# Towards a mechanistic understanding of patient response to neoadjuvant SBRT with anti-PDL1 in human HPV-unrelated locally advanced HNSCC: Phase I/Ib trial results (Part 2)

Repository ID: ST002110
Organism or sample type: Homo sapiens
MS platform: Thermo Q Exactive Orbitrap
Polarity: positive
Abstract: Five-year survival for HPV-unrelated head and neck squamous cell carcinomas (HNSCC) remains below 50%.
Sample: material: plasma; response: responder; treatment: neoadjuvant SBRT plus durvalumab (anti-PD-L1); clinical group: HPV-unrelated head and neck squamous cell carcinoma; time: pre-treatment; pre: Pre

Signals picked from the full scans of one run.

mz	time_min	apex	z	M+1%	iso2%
153.139	1.72	5.8e5	-	-	-
144.982	1.72	6.6e7	1	4	45
239.148	1.72	2.0e7	1	10	-
256.175	1.72	5.4e6	1	11	-
185.983	1.72	5.0e6	1	4	-
140.986	1.72	3.1e6	1	4	-
184.985	1.72	2.7e6	-	-	-
185.128	1.72	1.6e6	1	11	-
182.985	1.72	1.3e6	1	5	-
163.133	1.72	1.3e6	-	-	-
105.954	1.72	1.2e6	-	-	-
186.981	1.72	1.0e6	-	-	-
284.206	1.72	8.9e5	-	-	-
115.964	1.72	8.7e5	-	-	-
195.993	1.72	6.7e5	-	-	-
434.217	1.72	6.2e5	-	-	-
141.994	1.72	5.7e5	-	-	-
261.131	1.72	5.5e5	-	-	-
199.988	1.72	4.8e5	-	-	-
232.154	1.72	4.7e5	-	-	-
150.128	1.72	4.3e5	-	-	-
188.070	1.73	6.7e7	1	12	-
205.097	1.73	5.8e7	1	11	-
172.133	1.73	4.4e7	1	9	-
154.123	1.73	5.4e6	1	8	-
146.060	1.73	2.8e6	-	-	-
159.092	1.73	1.9e6	1	8	-
144.081	1.73	1.4e6	-	-	-
132.081	1.73	1.0e6	-	-	-
227.079	1.73	8.9e5	-	-	-
118.065	1.73	8.2e5	-	-	-
409.186	1.73	6.7e5	-	-	-
326.280	1.73	6.2e5	-	-	-
170.060	1.73	5.9e5	-	-	-
308.019	1.73	5.9e5	-	-	-
130.065	1.73	5.9e5	-	-	-
253.128	1.73	5.4e5	-	-	-
137.096	1.73	4.8e5	-	-	-
270.154	1.73	4.4e5	-	-	-
307.022	1.73	4.4e5	-	-	-
